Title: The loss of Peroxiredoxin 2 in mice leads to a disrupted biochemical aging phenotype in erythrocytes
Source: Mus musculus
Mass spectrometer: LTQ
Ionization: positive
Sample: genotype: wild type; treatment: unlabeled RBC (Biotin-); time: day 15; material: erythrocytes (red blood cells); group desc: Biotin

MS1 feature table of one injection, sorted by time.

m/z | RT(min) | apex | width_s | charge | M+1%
266.2 | 5.81 | 1.4e4 | 13 | - | -
222.2 | 5.81 | 1.4e4 | 15 | - | -
884.4 | 5.81 | 1.3e4 | 5 | - | -
912.6 | 5.81 | 1.3e4 | 4 | - | -
852.4 | 5.81 | 1.2e4 | 7 | - | -
533.3 | 5.82 | 2.6e4 | 3 | - | -
585.3 | 5.82 | 2.2e4 | 8 | - | -
846.4 | 5.82 | 1.5e4 | 2 | - | -
277.3 | 5.82 | 1.3e4 | 2 | - | -
149.0 | 5.82 | 6.5e4 | 13 | - | -
853.7 | 5.82 | 4.4e4 | 3 | 1 | 78
477.9 | 5.82 | 2.7e4 | 6 | - | -
672.5 | 5.82 | 2.3e4 | 11 | - | -
843.7 | 5.82 | 2.0e4 | 5 | - | -
824.9 | 5.82 | 2.0e4 | 2 | - | -
502.5 | 5.82 | 1.7e4 | 4 | - | -
366.3 | 5.82 | 1.6e4 | 4 | - | -
680.5 | 5.82 | 1.5e4 | 4 | - | -
861.7 | 5.82 | 1.4e4 | 3 | - | -
248.2 | 5.82 | 1.3e4 | 7 | - | -
219.3 | 5.82 | 1.2e4 | 3 | - | -
734.0 | 5.83 | 2.8e4 | 2 | - | -
856.3 | 5.83 | 2.1e4 | 9 | - | -
281.2 | 5.83 | 1.7e4 | 8 | - | -
686.5 | 5.83 | 1.4e4 | 4 | - | -
575.5 | 5.83 | 1.2e4 | 4 | - | -
774.9 | 5.83 | 1.1e4 | 4 | - | -
375.3 | 5.84 | 8.2e4 | 3 | - | -
412.2 | 5.84 | 6.9e4 | 3 | - | -
390.6 | 5.84 | 4.0e4 | 3 | - | -
821.6 | 5.84 | 3.8e4 | 5 | - | -
804.6 | 5.84 | 3.1e4 | 5 | - | -
338.2 | 5.84 | 2.1e4 | 8 | - | -
331.3 | 5.84 | 1.7e4 | 6 | - | -
600.5 | 5.84 | 1.6e4 | 3 | - | -
272.2 | 5.84 | 1.5e4 | 18 | - | -
591.7 | 5.84 | 1.5e4 | 3 | - | -
733.6 | 5.84 | 1.4e4 | 3 | - | -
528.6 | 5.84 | 1.4e4 | 5 | - | -
416.3 | 5.84 | 1.3e4 | 6 | - | -
642.3 | 5.84 | 1.3e4 | 2 | - | -
303.2 | 5.84 | 1.2e4 | 6 | - | -
173.1 | 5.84 | 7.8e4 | 47 | - | -
204.2 | 5.84 | 5.8e4 | 23 | - | -
897.8 | 5.84 | 5.5e4 | 3 | - | -
769.4 | 5.84 | 4.8e4 | 3 | 1 | 45
900.3 | 5.84 | 4.6e4 | 4 | - | -
885.6 | 5.84 | 1.6e4 | 3 | 1 | 55
667.6 | 5.84 | 1.6e4 | 5 | - | -
689.5 | 5.84 | 1.2e4 | 2 | - | -
289.2 | 5.84 | 1.2e4 | 9 | - | -
221.2 | 5.84 | 1.2e4 | 11 | - | -
897.5 | 5.85 | 3.4e4 | 6 | - | -
898.3 | 5.85 | 3.3e4 | 4 | - | -
604.5 | 5.85 | 2.9e4 | 6 | - | -
403.4 | 5.85 | 1.9e4 | 13 | - | -
328.2 | 5.85 | 1.8e4 | 4 | - | -
865.8 | 5.85 | 1.7e4 | 3 | - | -
645.6 | 5.85 | 1.7e4 | 2 | 1 | 61
848.6 | 5.86 | 4.2e4 | 3 | 1 | 58
428.1 | 5.86 | 3.9e4 | 2 | - | -
285.3 | 5.86 | 3.7e4 | 3 | - | -
842.5 | 5.86 | 3.1e4 | 2 | - | -
606.2 | 5.86 | 3.0e4 | 3 | - | -
373.3 | 5.86 | 2.8e4 | 4 | - | -
259.2 | 5.86 | 2.8e4 | 7 | - | -
319.3 | 5.86 | 2.5e4 | 7 | - | -
554.3 | 5.86 | 2.3e4 | 2 | - | -
872.5 | 5.86 | 2.2e4 | 14 | - | -
700.5 | 5.86 | 2.0e4 | 3 | 1 | 44
847.9 | 5.86 | 1.9e4 | 3 | - | -
316.2 | 5.86 | 1.6e4 | 7 | - | -
347.2 | 5.86 | 1.6e4 | 3 | - | -
890.4 | 5.86 | 1.4e4 | 9 | - | -
274.1 | 5.86 | 1.3e4 | 6 | - | -
663.6 | 5.86 | 1.2e4 | 6 | - | -
715.7 | 5.86 | 1.1e4 | 4 | - | -
284.4 | 5.86 | 7.6e4 | 2 | - | -
376.3 | 5.86 | 3.7e4 | 4 | - | -
829.9 | 5.86 | 3.0e4 | 6 | - | -
357.3 | 5.86 | 2.8e4 | 4 | - | -
379.3 | 5.86 | 2.8e4 | 2 | - | -
459.4 | 5.86 | 2.5e4 | 2 | - | -
882.6 | 5.86 | 2.4e4 | 4 | - | -
592.4 | 5.86 | 1.7e4 | 4 | - | -
220.1 | 5.86 | 1.6e4 | 10 | - | -
293.3 | 5.86 | 1.4e4 | 4 | - | -
290.2 | 5.86 | 1.2e4 | 7 | - | -
705.9 | 5.87 | 3.5e4 | 4 | - | -
558.0 | 5.87 | 3.5e4 | 2 | 1 | 28
476.5 | 5.87 | 1.9e4 | 4 | - | -
671.2 | 5.87 | 1.6e4 | 2 | - | -
902.6 | 5.87 | 1.4e4 | 4 | - | -
768.4 | 5.88 | 7.8e4 | 6 | - | -
867.6 | 5.88 | 5.6e4 | 6 | - | -
579.5 | 5.88 | 3.8e4 | 2 | - | -
626.1 | 5.88 | 2.6e4 | 4 | - | -
610.1 | 5.88 | 2.3e4 | 6 | - | -
584.1 | 5.88 | 2.3e4 | 2 | - | -
858.7 | 5.88 | 2.3e4 | 4 | - | -
337.3 | 5.88 | 2.3e4 | 4 | - | -
888.3 | 5.88 | 2.0e4 | 9 | - | -
958.6 | 5.88 | 1.6e4 | 2 | - | -
674.5 | 5.88 | 1.6e4 | 3 | - | -
688.2 | 5.88 | 1.5e4 | 4 | - | -
226.2 | 5.88 | 1.4e4 | 7 | - | -
851.5 | 5.88 | 1.3e4 | 3 | - | -
658.2 | 5.88 | 1.3e4 | 3 | - | -
704.6 | 5.88 | 1.1e4 | 4 | - | -
510.3 | 5.88 | 6.3e4 | 2 | - | -
926.5 | 5.88 | 4.5e4 | 2 | - | -
436.0 | 5.88 | 4.1e4 | 5 | - | -
557.5 | 5.88 | 4.0e4 | 2 | - | -
208.2 | 5.88 | 3.8e4 | 15 | - | -
477.9 | 5.88 | 3.6e4 | 3 | 1 | 36
362.2 | 5.88 | 3.2e4 | 4 | - | -
299.2 | 5.88 | 2.7e4 | 4 | - | -
148.3 | 5.88 | 2.4e4 | 15 | - | -
191.3 | 5.88 | 2.1e4 | 4 | - | -
586.4 | 5.88 | 1.8e4 | 5 | - | -
366.0 | 5.88 | 1.8e4 | 3 | - | -
471.4 | 5.88 | 1.8e4 | 4 | - | -
591.4 | 5.88 | 1.6e4 | 5 | - | -
525.3 | 5.88 | 1.5e4 | 2 | - | -
219.1 | 5.88 | 1.5e4 | 6 | - | -
526.5 | 5.88 | 1.4e4 | 4 | - | -
493.3 | 5.88 | 1.1e4 | 3 | - | -
675.4 | 5.89 | 5.0e4 | 2 | 1 | 44
171.2 | 5.89 | 3.9e4 | 11 | - | -
423.2 | 5.89 | 2.6e4 | 4 | - | -
697.8 | 5.89 | 2.5e4 | 3 | - | -
820.6 | 5.89 | 2.4e4 | 2 | - | -
889.1 | 5.89 | 2.4e4 | 5 | - | -
535.5 | 5.89 | 2.4e4 | 2 | - | -
541.2 | 5.89 | 2.3e4 | 3 | - | -
288.2 | 5.89 | 2.0e4 | 8 | - | -
745.5 | 5.89 | 2.0e4 | 6 | - | -
929.1 | 5.89 | 1.9e4 | 6 | - | -
267.2 | 5.89 | 1.4e4 | 5 | - | -
242.1 | 5.89 | 1.3e4 | 7 | - | -
320.4 | 5.89 | 1.2e4 | 4 | - | -
503.4 | 5.90 | 9.1e4 | 3 | 1 | 36
623.6 | 5.90 | 5.8e4 | 5 | 1 | 47
794.4 | 5.90 | 5.0e4 | 4 | - | -
404.4 | 5.90 | 4.0e4 | 3 | - | -
520.3 | 5.90 | 3.3e4 | 2 | - | -
772.5 | 5.90 | 3.1e4 | 3 | - | -
634.3 | 5.90 | 2.7e4 | 5 | - | -
515.5 | 5.90 | 2.7e4 | 4 | - | -
911.8 | 5.90 | 2.7e4 | 3 | - | -
819.4 | 5.90 | 2.6e4 | 5 | - | -
697.2 | 5.90 | 2.5e4 | 4 | - | -
773.5 | 5.90 | 2.5e4 | 6 | - | -
856.6 | 5.90 | 2.3e4 | 3 | - | -
513.4 | 5.90 | 2.3e4 | 2 | - | -
608.2 | 5.90 | 2.0e4 | 4 | - | -
538.0 | 5.90 | 1.7e4 | 3 | - | -
605.5 | 5.90 | 1.7e4 | 5 | - | -
310.4 | 5.90 | 1.7e4 | 5 | - | -
627.2 | 5.90 | 1.6e4 | 5 | - | -
870.8 | 5.90 | 1.6e4 | 3 | - | -
666.5 | 5.90 | 1.2e4 | 2 | - | -
375.3 | 5.91 | 8.0e4 | 2 | - | -
831.2 | 5.91 | 7.0e4 | 3 | - | -
822.0 | 5.91 | 6.5e4 | 2 | - | -
433.3 | 5.91 | 6.0e4 | 2 | - | -
104.2 | 5.91 | 5.7e4 | 2 | - | -
830.5 | 5.91 | 5.0e4 | 3 | - | -
842.9 | 5.91 | 4.7e4 | 2 | - | -
429.3 | 5.91 | 4.7e4 | 3 | 1 | 41
273.3 | 5.91 | 4.5e4 | 2 | - | -
490.9 | 5.91 | 4.3e4 | 3 | - | -
461.2 | 5.91 | 4.3e4 | 3 | - | -
817.9 | 5.91 | 3.8e4 | 2 | - | -
817.2 | 5.91 | 3.8e4 | 2 | - | -
422.3 | 5.91 | 3.8e4 | 3 | - | -
447.3 | 5.91 | 3.7e4 | 2 | - | -
842.1 | 5.91 | 3.4e4 | 4 | - | -
519.3 | 5.91 | 3.2e4 | 3 | - | -
434.3 | 5.91 | 3.2e4 | 6 | - | -
446.5 | 5.91 | 2.9e4 | 4 | - | -
437.2 | 5.91 | 2.9e4 | 6 | - | -
511.3 | 5.91 | 2.4e4 | 3 | - | -
523.6 | 5.91 | 2.4e4 | 3 | - | -
858.4 | 5.91 | 2.3e4 | 7 | - | -
862.7 | 5.91 | 2.3e4 | 4 | 1 | 64
305.3 | 5.91 | 2.2e4 | 5 | - | -
218.2 | 5.91 | 2.2e4 | 6 | - | -
841.2 | 5.91 | 2.1e4 | 5 | - | -
850.1 | 5.91 | 2.1e4 | 4 | - | -
132.2 | 5.91 | 2.1e4 | 5 | - | -
193.1 | 5.91 | 2.1e4 | 8 | - | -
463.5 | 5.91 | 2.1e4 | 4 | - | -
678.4 | 5.91 | 1.9e4 | 7 | - | -
756.6 | 5.91 | 1.9e4 | 4 | - | -
340.4 | 5.91 | 1.9e4 | 13 | - | -
317.4 | 5.91 | 1.9e4 | 7 | - | -
516.6 | 5.91 | 1.9e4 | 3 | - | -
333.3 | 5.91 | 1.8e4 | 5 | - | -
620.2 | 5.91 | 1.7e4 | 2 | - | -
